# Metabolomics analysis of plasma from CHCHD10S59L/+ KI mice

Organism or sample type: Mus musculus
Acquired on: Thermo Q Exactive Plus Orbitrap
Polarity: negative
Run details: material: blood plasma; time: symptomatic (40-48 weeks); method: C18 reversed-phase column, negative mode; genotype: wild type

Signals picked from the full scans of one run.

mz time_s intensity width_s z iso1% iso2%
482.790 1 1.0e6 3 - - -
554.720 1 6.4e5 2 - - -
262.859 1 4.9e5 5 - - -
424.784 1 4.4e5 2 - - -
484.790 1 2.6e5 5 - - -
396.789 1 2.0e5 2 - - -
100.904 1 1.8e5 2 - - -
176.857 1 1.8e5 2 - - -
192.932 1 1.8e5 4 - - -
264.874 1 1.7e5 5 - - -
326.830 1 1.1e6 6 1 10 36
334.864 1 9.5e5 5 - - -
408.789 1 8.1e5 2 - - -
335.862 1 7.7e5 3 - - -
298.835 1 6.0e5 5 - - -
321.873 1 4.9e5 6 - - -
306.869 1 4.8e5 3 - - -
453.787 1 4.7e5 5 - - -
498.785 1 4.2e5 5 - - -
386.842 1 2.9e5 6 - - -
280.869 1 2.3e5 5 - - -
300.832 1 2.3e5 5 - - -
252.830 1 2.1e5 3 - - -
340.836 1 2.0e5 5 - - -
421.798 1 1.7e5 6 - - -
324.835 1 1.7e5 5 - - -
349.868 2 4.5e5 7 - - -
362.876 2 2.4e5 24 - - -
466.817 2 1.7e5 5 - - -
162.838 7 5.7e5 14 - - -
160.841 8 5.6e5 14 - - -
164.835 8 1.9e5 12 - - -
136.871 14 1.8e5 17 - - -
118.926 14 2.3e5 3 - - -
105.935 15 2.4e5 13 - - -
168.835 16 3.1e5 17 - - -
172.829 16 2.1e5 15 - - -
170.833 17 4.4e5 17 - - -
290.854 17 3.1e5 11 1 15 -
123.945 19 2.6e5 22 - - -
173.925 20 6.4e5 9 - - -
162.893 21 5.3e5 26 - - -
136.891 21 4.0e5 22 - - -
348.860 21 2.8e5 21 - - -
207.836 21 1.9e5 26 - - -
100.925 22 2.2e5 5 - - -
87.007 22 2.9e5 4 - - -
158.892 23 2.1e5 25 - - -
117.918 23 3.9e5 6 - - -
118.932 25 4.3e5 20 - - -
160.892 25 3.4e5 25 - - -
156.894 25 3.1e5 15 - - -
257.857 25 3.0e5 20 - - -
199.851 25 1.8e5 18 - - -
216.853 26 4.7e5 20 - - -
159.893 26 3.5e5 25 - - -
224.861 26 2.1e5 20 - - -
306.860 26 1.7e5 22 - - -
164.895 28 2.0e5 25 - - -
262.851 29 5.2e5 17 - - -
117.918 29 4.9e5 6 - - -
161.893 30 2.1e5 25 - - -
117.924 30 1.9e5 8 - - -
259.856 30 4.9e5 18 - - -
218.853 31 3.2e5 19 - - -
116.914 31 2.7e5 3 - - -
117.918 31 4.8e5 2 - - -
146.923 31 3.2e5 22 - - -
156.894 31 3.1e5 5 - - -
239.903 31 8.9e5 20 - - -
187.850 31 2.0e5 18 - - -
145.923 32 3.3e5 20 - - -
205.861 32 2.7e5 18 - - -
285.909 33 3.2e5 21 - - -
381.787 33 2.7e5 16 - - -
257.914 33 2.4e5 22 - - -
173.870 33 1.8e5 18 - - -
378.779 33 1.1e6 16 1 18 -
309.857 33 1.1e6 19 - - -
179.936 33 6.2e5 22 - - -
192.928 33 5.1e5 27 - - -
92.928 33 3.3e5 19 - - -
156.894 33 2.8e5 6 - - -
241.883 33 2.4e5 19 - - -
315.864 33 2.1e5 23 - - -
203.845 33 1.9e5 18 - - -
205.935 33 4.9e5 21 1 6 -
287.776 33 3.2e5 15 - - -
163.941 34 6.4e5 21 - - -
278.854 34 7.4e5 18 - - -
356.831 34 3.0e5 18 - - -
311.834 34 2.8e5 17 - - -
100.925 34 2.7e5 12 - - -
200.858 34 2.1e5 15 - - -
441.787 34 1.9e5 14 - - -
467.712 34 1.8e5 13 - - -
350.859 34 5.3e5 18 - - -
217.861 34 3.7e5 18 - - -
500.785 34 3.3e5 18 - - -
342.825 34 3.1e5 19 - - -
469.782 34 2.6e5 13 1 17 -
376.784 34 2.0e5 15 - - -
413.792 34 2.0e5 14 - - -
100.925 35 2.3e5 6 - - -
191.846 35 1.9e5 18 - - -
189.850 35 4.9e5 19 - - -
353.856 35 3.2e5 18 - - -
420.842 35 1.9e5 18 - - -
233.931 35 7.3e5 22 - - -
233.856 35 4.1e5 17 - - -
104.927 35 2.9e5 8 - - -
237.930 35 2.1e5 20 - - -
329.839 35 2.0e5 18 - - -
324.859 36 6.4e5 18 1 9 -
87.007 36 3.3e5 18 - - -
208.935 36 2.5e5 19 - - -
233.947 36 2.4e5 21 - - -
161.925 36 2.1e5 17 - - -
395.781 36 2.0e5 14 - - -
199.899 36 1.8e5 24 - - -
311.852 37 4.3e5 19 - - -
251.822 37 2.5e5 17 1 16 40
236.930 37 4.6e5 21 - - -
119.034 37 3.0e5 11 - - -
205.839 37 2.0e5 25 - - -
439.815 38 2.0e5 2 - - -
391.810 38 4.1e5 3 - - -
363.815 38 3.0e5 2 - - -
347.837 38 2.7e5 2 1 31 -
466.835 38 2.4e5 2 1 27 -
508.737 38 1.9e5 2 - - -
322.887 38 6.7e5 3 - - -
482.812 38 4.7e5 3 1 13 -
123.901 38 2.4e5 6 - - -
232.906 38 1.8e5 2 - - -
164.926 39 9.6e5 3 - - -
230.909 39 9.4e5 3 - - -
218.982 39 3.4e5 3 - - -
166.924 39 3.0e5 3 - - -
184.903 39 2.7e5 3 1 20 -
314.862 39 6.4e5 2 - - -
200.880 39 5.0e5 3 - - -
389.887 39 3.8e5 2 1 31 39
320.887 39 3.5e5 3 - - -
363.889 39 1.9e5 2 - - -
296.882 39 1.8e5 2 - - -
289.889 39 1.6e5 3 - - -
535.823 39 9.2e5 2 1 24 24
118.965 39 6.6e5 2 - - -
444.820 39 4.8e5 2 1 37 19
386.940 39 4.3e5 2 - - -
438.864 39 4.2e5 2 - - -
662.834 39 3.0e5 1 1 42 51
247.886 39 2.9e5 3 - - -
649.803 39 2.1e5 2 - - -
612.771 39 2.0e5 2 - - -
344.889 39 1.9e5 2 - - -
392.888 39 1.8e5 2 - - -
330.839 39 9.8e5 2 1 14 9
308.907 39 8.7e5 2 - - -
551.800 39 7.8e5 2 1 10 -
278.908 39 6.9e5 2 1 17 44
678.811 39 6.7e5 1 1 25 19
244.964 39 5.2e5 2 - - -
519.845 39 5.1e5 2 - - -
360.867 39 5.1e5 2 1 25 17
665.781 39 4.6e5 2 - - -
294.886 39 4.6e5 2 - - -
681.758 39 4.0e5 2 - - -
452.846 39 3.9e5 2 - - -
516.898 39 3.9e5 2 1 49 41
148.949 39 3.7e5 3 - - -
460.798 39 3.7e5 2 - - -
694.789 39 3.7e5 1 - - -
422.887 39 3.4e5 2 1 28 -
130.965 39 3.3e5 3 - - -
324.883 39 3.1e5 3 - - -
408.866 39 2.8e5 2 - - -
376.845 39 2.7e5 2 - - -
634.839 39 2.7e5 1 1 42 -
808.770 39 2.6e5 1 - - -
795.739 39 2.5e5 2 - - -
574.778 39 2.3e5 2 - - -
428.843 39 2.2e5 2 - - -
792.793 39 2.2e5 1 - - -
568.823 39 2.1e5 2 - - -
552.846 39 2.1e5 1 - - -
387.941 39 2.1e5 2 - - -
388.937 39 2.1e5 2 - - -
504.881 39 2.0e5 2 - - -
704.736 39 1.6e5 1 - - -
178.948 40 8.7e5 3 - - -
114.987 40 8.4e5 3 - - -
215.868 40 6.9e5 3 - - -
262.931 40 5.1e5 2 1 22 54
197.902 40 4.7e5 25 - - -
292.930 40 4.3e5 2 1 18 -
102.987 40 4.2e5 4 - - -
131.983 40 3.6e5 3 - - -
227.894 40 3.4e5 25 - - -
157.862 40 2.4e5 3 - - -
231.909 40 1.9e5 2 - - -
406.910 40 1.7e5 2 - - -
521.842 40 1.6e5 2 - - -
616.840 40 1.0e6 1 - - -
470.905 40 9.6e5 1 1 24 29
632.818 40 7.2e5 1 - - -
489.830 40 5.8e5 1 - - -
619.788 40 5.6e5 1 - - -
603.810 40 5.5e5 1 - - -
473.852 40 5.5e5 1 - - -
600.863 40 4.3e5 1 - - -
217.865 40 3.9e5 3 - - -
398.827 40 2.6e5 1 - - -
746.798 40 2.4e5 1 - - -
382.849 40 2.1e5 1 - - -
150.946 40 2.0e5 3 - - -
359.872 40 7.3e5 1 - - -
268.869 40 5.9e5 1 - - -
340.947 40 5.9e5 1 1 30 30
538.893 40 5.1e5 1 - - -
684.828 40 4.5e5 1 - - -
343.894 40 4.1e5 1 - - -
433.874 40 2.7e5 3 - - -
298.897 40 2.2e5 1 - - -
457.875 40 2.2e5 1 - - -
388.877 40 2.0e5 2 - - -
320.879 40 1.9e5 1 - - -
408.934 40 1.0e6 1 1 25 -
638.834 40 9.5e5 1 - - -
622.858 40 8.5e5 1 - - -
706.821 40 7.8e5 1 - - -
427.859 40 6.4e5 1 - - -
456.864 40 5.3e5 2 - - -
690.845 40 5.3e5 1 - - -
133.923 40 4.4e5 2 - - -
411.882 40 4.2e5 2 - - -
722.796 40 3.8e5 1 - - -
495.846 40 3.5e5 2 - - -
476.922 40 3.4e5 1 - - -
654.809 40 3.0e5 1 - - -
102.956 40 3.0e5 3 - - -
336.857 40 3.0e5 1 - - -
420.842 40 2.9e5 2 - - -
246.936 40 2.5e5 2 - - -
404.843 40 2.3e5 1 - - -
790.783 40 2.2e5 1 - - -
100.932 40 1.8e5 3 - - -
692.847 40 1.6e5 2 - - -
479.867 40 1.6e5 3 - - -
560.887 41 1.1e6 1 1 28 15
592.838 41 8.9e5 1 - - -
712.838 41 8.5e5 2 1 24 -
628.874 41 7.8e5 1 1 24 -
524.851 41 6.2e5 2 - - -
780.825 41 5.8e5 2 1 26 -
696.862 41 4.5e5 2 - - -
184.915 41 4.4e5 2 - - -
544.909 41 3.1e5 1 - - -
563.834 41 2.8e5 2 - - -
612.897 41 1.9e5 1 - - -
501.863 41 1.8e5 2 - - -
342.873 41 1.8e5 2 - - -
526.850 41 1.7e5 1 - - -
578.859 41 1.7e5 2 - - -
498.917 41 1.0e6 3 1 23 17
371.901 41 8.6e5 2 - - -
660.826 41 7.1e5 2 1 21 -
728.813 41 6.3e5 2 - - -
796.799 41 4.3e5 3 - - -
439.889 41 4.2e5 3 - - -
764.848 41 2.9e5 2 - - -
848.811 41 2.8e5 2 - - -
812.774 41 2.7e5 2 - - -
297.901 41 2.4e5 3 - - -
744.788 41 2.4e5 2 - - -
676.800 41 2.3e5 2 - - -
608.812 41 2.0e5 2 - - -
382.912 41 1.9e5 3 - - -
238.932 41 1.6e5 4 - - -
634.892 41 4.7e5 2 - - -
854.831 41 2.9e5 2 - - -
864.785 41 2.8e5 3 - - -
532.866 41 2.7e5 4 - - -
328.904 41 2.2e5 4 - - -
776.810 41 2.2e5 2 1 48 -
726.843 41 2.1e5 3 - - -
718.856 41 1.1e6 3 1 17 -
326.905 41 8.2e5 5 - - -
566.904 41 7.8e5 2 1 23 -
786.843 41 6.4e5 3 - - -
507.876 41 2.7e5 2 - - -
736.828 41 2.5e5 3 - - -
752.804 41 2.5e5 4 - - -
387.876 41 2.4e5 4 - - -
455.863 41 2.3e5 2 - - -
312.926 41 2.1e5 3 - - -
523.851 41 1.8e5 3 - - -
768.825 41 1.8e5 2 - - -
449.850 41 1.7e5 3 - - -
802.818 42 9.2e5 3 1 25 17
818.792 42 7.4e5 4 1 33 -
771.833 42 3.6e5 2 - - -
737.839 42 3.3e5 3 - - -
805.825 42 3.1e5 3 1 35 -
702.880 42 2.6e5 3 - - -
695.857 42 1.8e5 3 - - -
380.913 42 5.1e5 4 - - -
792.861 42 3.7e5 7 - - -
616.828 42 2.4e5 4 - - -
810.804 42 2.4e5 2 1 43 -
844.798 42 2.3e5 3 - - -
763.845 42 1.9e5 3 - - -
652.865 42 1.9e5 4 - - -
698.864 42 1.7e5 2 - - -
779.820 42 4.8e5 3 - - -
258.918 42 3.6e5 5 - - -
735.833 42 2.7e5 3 - - -
685.825 42 1.7e5 3 - - -
711.833 43 3.1e5 3 - - -
855.794 43 2.9e5 3 - - -
667.845 43 2.8e5 4 - - -
761.800 43 2.7e5 3 - - -
668.841 43 2.6e5 3 1 53 -
839.820 43 2.3e5 3 - - -
412.865 43 1.7e5 5 - - -
784.798 43 1.7e5 1 1 69 -
750.805 43 1.0e6 4 1 19 -
546.842 43 9.9e5 4 1 10 23
724.874 43 8.0e5 6 - - -
478.854 43 6.7e5 4 - - -
698.791 43 4.9e5 4 - - -
753.813 43 4.2e5 3 - - -
834.766 43 3.9e5 4 1 21 47
531.871 43 3.0e5 3 - - -
847.807 43 2.8e5 4 - - -
729.852 43 2.5e5 3 - - -
810.837 43 1.7e5 6 - - -
766.778 43 4.7e5 3 1 25 -
821.801 43 4.4e5 3 - - -
745.826 43 4.0e5 3 2 48 -
630.803 43 3.3e5 4 - - -
863.781 43 3.0e5 2 - - -
727.807 43 2.8e5 1 - - -
684.816 43 2.6e5 4 - - -
448.900 43 1.8e5 3 - - -
813.813 43 4.1e5 3 1 50 -
787.807 43 3.7e5 4 1 35 -
719.819 43 2.9e5 3 1 45 -
703.845 43 2.6e5 3 - - -
562.815 43 2.6e5 4 - - -
769.787 43 2.3e5 2 1 52 -
856.795 43 2.1e5 4 - - -
782.751 43 2.0e5 2 - - -
700.789 43 1.8e5 3 - - -
850.738 43 1.7e5 3 - - -
803.781 44 3.0e5 2 - - -
113.016 44 2.6e5 3 - - -
817.822 44 2.6e5 4 - - -
766.855 44 1.8e5 2 - - -
410.867 44 4.1e5 5 - - -
829.788 44 3.8e5 3 - - -
795.794 44 3.1e5 3 - - -
822.800 44 2.7e5 3 - - -
707.356 44 2.5e5 3 - - -
837.772 44 2.0e5 4 - - -
754.810 44 1.6e5 2 - - -
723.330 45 5.3e5 2 2 76 -
741.851 45 4.5e5 6 - - -
774.840 45 4.0e5 4 - - -
799.304 45 3.2e5 4 - - -
707.811 45 1.7e5 4 - - -
782.828 45 7.1e5 5 - - -
841.285 45 3.5e5 4 - - -
754.776 45 2.8e5 3 - - -
867.292 45 2.2e5 5 - - -
831.750 45 1.7e5 2 - - -
747.789 45 3.3e5 3 - - -
646.853 45 3.1e5 4 - - -
823.763 45 3.1e5 4 - - -
715.343 45 2.9e5 5 - - -
697.323 45 1.7e5 4 - - -
730.815 45 1.1e6 3 - - -
722.828 45 1.1e6 4 1 38 11
780.783 45 6.6e5 4 - - -
850.815 45 5.2e5 4 - - -
857.759 45 4.5e5 4 - - -
680.847 45 4.3e5 5 1 51 -
706.853 45 4.1e5 5 - - -
742.849 45 3.8e5 6 - - -
739.304 45 2.5e5 4 - - -
698.868 45 2.4e5 4 - - -
815.278 45 2.0e5 3 - - -
805.747 45 1.9e5 4 - - -
796.757 45 1.8e5 3 - - -
640.819 45 1.8e5 3 - - -
748.834 46 9.6e5 5 - - -
816.822 46 8.7e5 5 - - -
866.790 46 8.1e5 4 1 54 -
858.803 46 7.8e5 4 - - -
